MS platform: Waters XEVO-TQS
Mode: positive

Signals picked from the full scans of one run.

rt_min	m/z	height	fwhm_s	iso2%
8.72	615.685	1.3e8	10	-
8.72	615.429	1.3e8	10	-
8.72	681.498	1.3e8	39	-
8.72	681.562	1.3e8	39	-
8.72	681.626	1.3e8	37	-
8.75	571.639	1.3e8	12	-
8.75	571.895	1.3e8	10	-
8.75	593.534	1.3e8	10	-
8.75	144.568	1.3e8	133	-
8.75	359.846	1.3e8	161	-
8.75	527.592	1.3e8	8	-
8.75	527.656	1.3e8	8	-
8.75	527.720	1.3e8	8	-
8.75	527.784	1.3e8	8	-
8.75	527.528	1.3e8	8	-
8.75	527.144	1.3e8	8	-
8.75	527.079	1.3e8	8	-
8.75	527.015	1.3e8	8	-
8.75	571.575	1.3e8	14	-
8.75	548.975	1.3e8	14	-
8.75	527.272	1.3e8	8	-
8.75	527.208	1.3e8	8	-
8.75	527.336	1.3e8	8	-
8.75	527.464	1.3e8	8	-
8.75	527.400	1.3e8	8	-
8.75	496.989	1.3e8	20	-
8.75	144.504	1.3e8	131	-
8.75	497.117	1.3e8	35	-
8.75	497.181	1.3e8	35	-
8.75	497.245	1.3e8	33	-
8.75	497.309	1.3e8	33	-
8.75	497.373	1.3e8	33	-
8.75	497.437	1.3e8	33	-
8.79	361.447	1.3e8	163	-
8.79	359.590	1.3e8	163	-
8.79	68.680	1.3e8	77	-
8.79	68.744	1.3e8	80	-
8.82	596.671	1.3e8	10	-
8.82	596.031	1.3e8	16	-
8.82	596.095	1.3e8	12	-
8.82	596.159	1.3e8	16	-
8.82	596.223	1.3e8	16	-
8.82	596.287	1.3e8	16	-
8.82	596.351	1.3e8	12	-
8.82	596.415	1.3e8	18	-
8.82	596.479	1.3e8	12	-
8.82	596.543	1.3e8	12	-
8.82	596.607	1.3e8	12	-
8.82	640.077	1.3e8	12	-
8.82	68.551	1.3e8	73	-
8.82	68.616	1.3e8	77	-
8.82	684.507	1.3e8	12	-
8.82	684.571	1.3e8	12	-
8.82	684.251	1.3e8	12	-
8.82	684.635	1.3e8	12	-
8.82	684.187	1.3e8	12	-
8.82	684.123	1.3e8	12	-
8.82	684.443	1.3e8	12	-
8.82	684.315	1.3e8	12	-
8.82	684.379	1.3e8	14	-
8.89	145.272	1.3e8	84	-
8.89	359.974	1.3e8	163	-
8.89	69.256	1.3e8	75	-
8.92	359.590	1.3e8	163	-
8.92	361.447	1.3e8	163	-
8.96	68.487	1.3e8	57	-
9.02	680.473	1.3e8	39	-
9.02	680.537	1.3e8	41	-
9.02	680.602	1.3e8	39	-
9.02	680.666	1.3e8	37	-
9.02	680.730	1.3e8	37	-
9.02	680.794	1.3e8	39	-
9.02	680.858	1.3e8	39	-
9.02	680.922	1.3e8	39	-
9.02	680.986	1.3e8	39	-
9.02	681.050	1.3e8	41	-
9.06	681.178	1.3e8	39	-
9.06	681.114	1.3e8	39	-
9.06	680.410	1.3e8	33	-
9.06	359.590	1.3e8	163	-
9.09	681.242	1.3e8	39	-
9.09	681.306	1.3e8	39	-
9.09	680.217	1.3e8	29	-
9.09	144.568	1.3e8	133	-
9.13	681.370	1.3e8	37	-
9.13	681.434	1.3e8	37	-
9.13	680.281	1.3e8	29	-
9.13	680.345	1.3e8	33	-
9.13	69.320	1.3e8	69	-
9.13	680.089	1.3e8	27	-
9.13	680.153	1.3e8	29	-
9.13	680.025	1.2e8	27	-
9.19	144.504	1.3e8	131	-
9.23	145.400	1.3e8	67	-
9.23	147.322	1.3e8	59	-
9.23	181.902	1.3e8	6	-
9.23	181.966	1.3e8	6	-
9.23	182.094	1.3e8	6	-
9.23	182.030	1.2e8	6	-
9.23	182.222	1.2e8	6	-
9.23	182.158	1.2e8	6	-
9.23	182.286	1.1e8	6	-
9.36	146.681	1.3e8	73	-
9.36	146.617	1.3e8	73	-
9.36	146.553	1.3e8	71	-
9.36	146.489	1.3e8	69	-
9.36	146.425	1.3e8	69	-
9.36	145.336	1.3e8	73	-
9.36	145.272	1.3e8	84	-
9.36	146.745	1.3e8	73	-
9.36	147.258	1.3e8	69	-
9.36	147.194	1.3e8	73	-
9.36	147.130	1.3e8	73	-
9.36	147.065	1.3e8	73	-
9.36	147.001	1.3e8	73	-
9.36	146.937	1.3e8	75	-
9.36	146.873	1.3e8	75	-
9.36	146.809	1.3e8	75	-
9.36	144.440	1.3e8	77	-
9.36	144.376	1.1e8	18	-
